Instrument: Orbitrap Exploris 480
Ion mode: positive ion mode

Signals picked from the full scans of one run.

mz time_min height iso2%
467.204 0.59 1.4e5 -
495.345 0.59 1.2e5 -
497.360 0.61 2.0e5 -
496.420 0.61 1.9e5 -
463.353 0.62 2.3e5 -
497.236 0.62 2.2e5 -
451.230 0.62 1.5e5 -
450.378 0.63 1.8e5 -
459.179 0.63 1.6e5 17
475.351 0.63 1.5e5 -
487.231 0.63 1.4e5 -
475.328 0.63 1.2e5 -
466.534 0.64 6.1e5 -
495.569 0.64 3.1e5 -
476.870 0.64 2.5e5 -
456.243 0.64 2.0e5 7
493.425 0.64 1.2e5 -
474.871 0.64 1.1e5 -
478.866 0.65 1.2e6 -
489.319 0.65 7.3e5 -
463.303 0.65 4.2e5 -
453.209 0.65 4.0e5 -
471.236 0.65 2.8e5 -
481.262 0.65 2.7e5 16
465.267 0.65 1.7e5 -
481.241 0.65 1.5e5 -
464.923 0.65 1.3e5 -
481.425 0.65 1.2e5 -
453.443 0.65 1.2e5 -
473.345 0.66 1.8e6 -
457.350 0.66 1.7e6 -
481.365 0.66 3.5e5 -
479.280 0.66 2.5e5 -
480.866 0.66 1.7e5 -
471.330 0.66 1.3e5 -
459.356 0.68 1.7e6 -
457.272 0.68 2.7e5 -
495.265 0.68 2.0e5 11
477.378 0.68 1.9e5 -
485.112 0.68 1.5e5 -
465.216 0.68 1.2e5 -
471.262 0.69 4.8e5 -
468.390 0.69 3.7e5 -
485.360 0.69 3.1e5 -
487.520 0.69 2.8e5 -
460.492 0.69 1.2e5 -
493.497 0.69 1.2e5 -
495.898 0.69 1.2e5 -
534.533 0.72 5.5e5 -
538.397 0.72 3.5e5 -
545.490 0.72 1.3e5 -
536.886 0.74 2.8e5 -
508.441 0.74 1.7e5 -
535.429 0.74 1.2e5 -
503.335 0.74 1.2e5 -
533.455 0.75 5.4e5 -
515.551 0.75 2.4e5 -
511.339 0.75 2.2e5 -
503.205 0.75 2.1e5 -
524.600 0.75 1.7e5 -
517.227 0.75 1.4e5 -
525.543 0.75 1.2e5 -
535.545 0.76 9.7e5 -
524.371 0.76 5.3e5 -
537.914 0.76 4.8e5 -
501.464 0.76 4.3e5 -
505.334 0.76 3.6e5 -
509.276 0.76 3.2e5 -
527.480 0.77 6.8e5 -
531.485 0.77 4.1e5 -
522.528 0.77 3.0e5 -
545.345 0.77 2.5e5 -
543.477 0.77 1.6e5 -
506.566 0.77 1.3e5 -
537.322 0.77 1.3e5 -
524.008 0.77 1.3e5 -
523.894 0.77 1.2e5 -
515.412 0.78 2.4e5 -
534.348 0.80 4.1e5 -
531.386 0.80 1.8e5 -
548.544 0.81 2.0e5 -
532.515 0.81 1.5e5 -
517.349 0.82 8.9e5 -
519.513 0.82 2.9e5 -
533.921 0.82 1.9e5 63
501.376 0.83 1.6e6 -
524.540 0.83 3.3e5 -
547.056 0.83 2.1e5 -
534.459 0.83 2.0e5 -
504.629 0.83 2.0e5 -
508.623 0.83 1.4e5 -
508.579 0.83 1.3e5 -
515.354 0.83 1.2e5 -
537.575 0.84 1.4e6 -
539.210 0.84 1.0e6 -
509.549 0.84 8.7e5 -
538.493 0.84 8.4e5 -
547.472 0.84 8.0e5 -
519.439 0.84 4.0e5 -
522.560 0.84 3.6e5 -
540.536 0.84 3.1e5 -
539.281 0.84 1.6e5 -
519.345 0.84 1.4e5 -
530.353 0.84 1.3e5 -
548.504 0.84 1.2e5 -
517.371 0.85 1.4e6 -
522.597 0.85 1.3e6 -
509.456 0.85 1.1e6 -
507.330 0.85 7.9e5 -
522.035 0.85 5.4e5 -
522.460 0.85 5.4e5 -
545.454 0.85 2.9e5 -
520.437 0.85 2.5e5 -
506.626 0.85 2.1e5 -
524.976 0.85 1.4e5 -
550.629 0.89 2.5e5 -
592.536 0.89 1.4e5 -
559.178 0.90 4.6e5 -
587.575 0.90 2.9e5 -
575.258 0.90 2.4e5 -
568.245 0.90 1.6e5 -
552.570 0.90 1.4e5 -
563.464 0.91 5.3e5 -
590.594 0.91 2.0e5 -
559.562 0.91 1.8e5 -
550.467 0.91 1.4e5 -
573.558 0.91 1.3e5 -
587.892 0.91 1.3e5 -
576.573 0.91 1.3e5 -
561.310 0.93 3.9e6 -
561.523 0.93 1.2e6 -
563.503 0.93 1.1e6 -
589.479 0.93 7.4e5 -
589.428 0.93 6.6e5 -
555.183 0.93 5.8e5 -
558.530 0.93 4.1e5 -
559.540 0.93 3.0e5 -
575.286 0.93 2.4e5 -
595.471 0.93 2.0e5 -
562.491 0.93 1.7e5 -
588.417 0.93 1.4e5 -
560.303 0.94 2.6e6 -
561.375 0.94 8.1e5 -
581.524 0.94 3.2e5 -
587.469 0.94 3.0e5 -
572.545 0.94 2.6e5 -
577.592 0.94 2.3e5 -
596.596 0.94 1.7e5 -
566.627 0.94 1.3e5 -
581.350 0.94 1.2e5 -
565.566 0.95 8.9e6 8
578.522 0.95 1.9e6 -
589.555 0.95 1.2e6 -
559.293 0.95 7.1e5 -
552.332 0.95 6.7e5 -
569.526 0.95 4.9e5 -
563.575 0.95 4.3e5 -
556.442 0.95 3.9e5 -
571.506 0.95 2.4e5 -
564.465 0.95 2.1e5 -
552.358 0.95 2.0e5 -
597.488 0.95 1.7e5 -
579.345 0.95 1.6e5 -
553.367 0.95 1.3e5 -
562.869 0.95 1.2e5 -
557.527 0.96 1.0e6 -
550.491 0.96 9.0e5 -
567.241 0.96 5.9e5 -
599.503 0.96 5.5e5 -
589.590 0.96 3.0e5 -
564.579 0.96 2.9e5 -
597.556 0.96 2.8e5 -
591.257 0.96 1.5e5 -
579.437 0.96 1.4e5 -
575.501 0.97 1.7e6 -
579.534 0.97 9.5e5 -
595.382 0.97 4.8e5 -
556.187 0.97 1.6e5 -
590.316 0.97 1.4e5 -
593.597 0.99 2.2e6 -
555.511 0.99 1.5e6 -
583.542 0.99 1.0e6 -
551.894 0.99 2.3e5 -
591.495 1.00 2.1e6 -
595.272 1.00 5.2e5 -
558.558 1.00 4.8e5 -
561.487 1.00 4.3e5 -
561.448 1.00 3.5e5 -
584.472 1.00 3.0e5 -
585.288 1.00 2.6e5 -
568.333 1.00 2.5e5 -
586.563 1.00 2.2e5 -
565.910 1.00 1.8e5 -
553.458 1.00 1.3e5 -
577.519 1.01 4.7e6 -
551.503 1.01 4.3e6 -
551.328 1.01 1.7e6 -
573.487 1.01 1.6e6 -
576.501 1.01 7.5e5 -
561.560 1.01 6.6e5 -
571.542 1.01 5.5e5 -
563.376 1.01 3.6e5 -
562.376 1.01 3.2e5 -
591.533 1.01 2.9e5 -
571.471 1.01 2.7e5 -
550.558 1.01 2.6e5 -
570.529 1.01 2.0e5 -
568.570 1.01 1.9e5 -
569.314 1.01 1.9e5 -
553.315 1.01 1.8e5 -
569.490 1.01 1.7e5 -
554.223 1.01 1.5e5 -
553.390 1.01 1.5e5 -
569.381 1.01 1.2e5 -
559.517 1.02 1.4e7 -
587.548 1.02 1.3e7 -
599.389 1.02 5.9e5 -
564.507 1.02 4.5e5 -
584.545 1.02 4.2e5 -
580.536 1.02 3.7e5 -
583.213 1.02 2.6e5 -
593.942 1.02 2.3e5 -
599.571 1.02 2.3e5 -
583.291 1.02 2.3e5 -
554.905 1.02 2.0e5 -
575.574 1.02 1.9e5 -
660.308 1.22 2.2e5 -
675.262 1.22 1.7e5 -
677.511 1.22 1.3e5 -
674.590 1.23 7.6e5 -
666.426 1.23 2.1e5 -
657.584 1.23 1.8e5 -
695.390 1.23 1.2e5 -
654.286 1.25 1.5e5 -
663.311 1.26 3.0e5 -
680.478 1.26 2.8e5 -
668.622 1.26 2.6e5 -
670.562 1.26 2.4e5 -
672.576 1.27 6.8e6 -
674.289 1.27 3.4e5 -
656.581 1.27 3.0e5 -
686.201 1.27 2.4e5 -
679.312 1.27 1.8e5 -
663.512 1.27 1.7e5 -
692.370 1.27 1.4e5 -
699.408 1.28 6.3e5 -
679.431 1.29 6.7e5 -
664.632 1.29 1.5e5 -
665.860 1.29 1.4e5 -
685.434 1.31 9.3e6 12
687.568 1.31 9.9e5 58
665.422 1.31 5.4e5 -
676.602 1.31 4.3e5 -
693.448 1.31 3.6e5 -
662.539 1.31 3.3e5 -
677.480 1.31 2.5e5 -
697.364 1.31 2.4e5 -
684.611 1.31 2.3e5 -
676.870 1.31 1.4e5 -
683.495 1.31 1.3e5 -
681.650 1.31 1.2e5 -
670.607 1.31 1.2e5 -
663.453 1.32 1.6e7 12
671.573 1.32 1.4e7 -
678.479 1.32 4.2e5 -
650.835 1.32 3.0e5 -
659.523 1.32 2.4e5 -
672.526 1.32 1.8e5 -
653.620 1.32 1.5e5 -
658.613 1.32 1.4e5 -
695.575 1.32 1.4e5 -
697.477 1.32 1.3e5 -
682.495 1.32 1.2e5 -
681.437 1.32 1.2e5 -
696.880 1.32 1.2e5 -
666.686 1.33 7.3e5 -
669.557 1.33 5.0e5 -
682.596 1.33 2.1e5 -
697.525 1.33 1.2e5 -
673.582 1.34 2.4e6 -
687.546 1.34 1.1e6 -
655.382 1.34 1.1e6 -
661.537 1.34 7.1e5 -
684.202 1.34 4.9e5 -
691.366 1.34 3.9e5 -
669.334 1.34 2.5e5 -
677.643 1.34 1.7e5 -
651.429 1.34 1.2e5 -
654.619 1.34 1.2e5 -
680.632 1.34 1.2e5 -
666.617 1.35 1.4e6 -
675.599 1.35 1.0e6 -
683.433 1.35 4.1e5 -
663.628 1.35 2.9e5 -
694.457 1.35 1.7e5 -
693.559 1.35 1.2e5 -
669.402 1.35 1.2e5 -
717.365 1.39 1.8e5 -
706.133 1.39 1.4e5 -
727.256 1.40 4.8e5 -
743.615 1.40 3.2e5 -
746.502 1.40 2.3e5 -
740.673 1.40 2.1e5 -
734.097 1.40 1.9e5 -
728.297 1.40 1.8e5 -
717.557 1.40 1.3e5 -
732.549 1.41 3.1e5 -
710.627 1.41 1.8e5 -
742.455 1.41 1.4e5 -
725.509 1.42 7.9e5 -
703.411 1.42 4.1e5 -
747.218 1.42 3.0e5 -
742.532 1.42 2.3e5 -
723.335 1.42 1.6e5 -
705.169 1.42 1.4e5 -
714.573 1.42 1.4e5 -
724.492 1.42 1.2e5 -
746.375 1.44 6.2e5 -
721.507 1.44 3.4e5 -
736.486 1.44 3.4e5 -
746.599 1.44 3.2e5 -
737.499 1.44 2.5e5 -
728.462 1.44 1.7e5 -
726.293 1.44 1.5e5 -
711.629 1.44 1.4e5 -
702.546 1.44 1.4e5 -
736.576 1.44 1.4e5 -
705.542 1.44 1.4e5 -
706.540 1.44 1.4e5 -
741.239 1.44 1.2e5 -
701.409 1.45 2.5e6 -
704.579 1.45 7.8e5 -
725.395 1.45 4.6e5 -
722.507 1.45 4.5e5 -
731.609 1.45 4.0e5 -
700.411 1.45 3.9e5 -
710.684 1.45 2.8e5 -
716.445 1.45 2.7e5 -
716.551 1.45 2.4e5 -
703.324 1.45 2.3e5 -
731.329 1.45 2.0e5 -
718.293 1.45 1.7e5 -
721.890 1.45 1.6e5 -
740.460 1.45 1.6e5 -
744.488 1.45 1.5e5 -
709.512 1.45 1.3e5 -
738.425 1.45 1.2e5 -
712.286 1.46 3.6e5 -
706.326 1.46 2.6e5 -
713.568 1.46 1.9e5 -
710.451 1.46 1.6e5 -
719.537 1.46 1.4e5 -
717.638 1.46 1.4e5 -
715.545 1.46 1.3e5 -
729.600 1.46 1.3e5 -
722.886 1.46 1.3e5 -
741.677 1.46 1.3e5 -
742.571 1.47 8.6e5 -
704.634 1.47 2.6e5 -
744.269 1.47 2.1e5 -
747.638 1.47 1.7e5 -
728.518 1.47 1.4e5 -
707.459 1.47 1.3e5 -
735.573 1.48 6.0e5 -
741.527 1.48 3.6e5 -
711.538 1.48 3.5e5 -
748.542 1.48 3.4e5 -
745.500 1.48 2.8e5 -
707.494 1.48 1.6e5 -
704.412 1.48 1.5e5 -
748.583 1.48 1.4e5 -
730.531 1.48 1.2e5 -
741.599 1.48 1.2e5 -
748.291 1.50 6.0e6 -
731.662 1.50 1.8e6 12
726.559 1.50 1.5e6 -
702.323 1.50 5.2e5 -
715.583 1.50 3.8e5 -
740.554 1.50 3.6e5 -
721.595 1.50 2.9e5 -
737.482 1.50 2.9e5 -
738.659 1.50 2.2e5 -
714.538 1.50 1.8e5 -
733.271 1.50 1.8e5 -
701.546 1.50 1.8e5 -
729.529 1.50 1.6e5 -
708.612 1.50 1.4e5 -
726.280 1.50 1.3e5 -
700.876 1.50 1.3e5 -
705.483 1.50 1.3e5 -
709.557 1.50 1.2e5 -
743.433 1.51 7.8e5 -
746.195 1.51 6.6e5 -
703.629 1.51 6.0e5 -
709.681 1.51 5.1e5 -
746.359 1.51 4.6e5 -
740.235 1.51 4.1e5 -
744.585 1.51 4.1e5 -
745.630 1.51 3.6e5 -
735.393 1.51 3.3e5 -
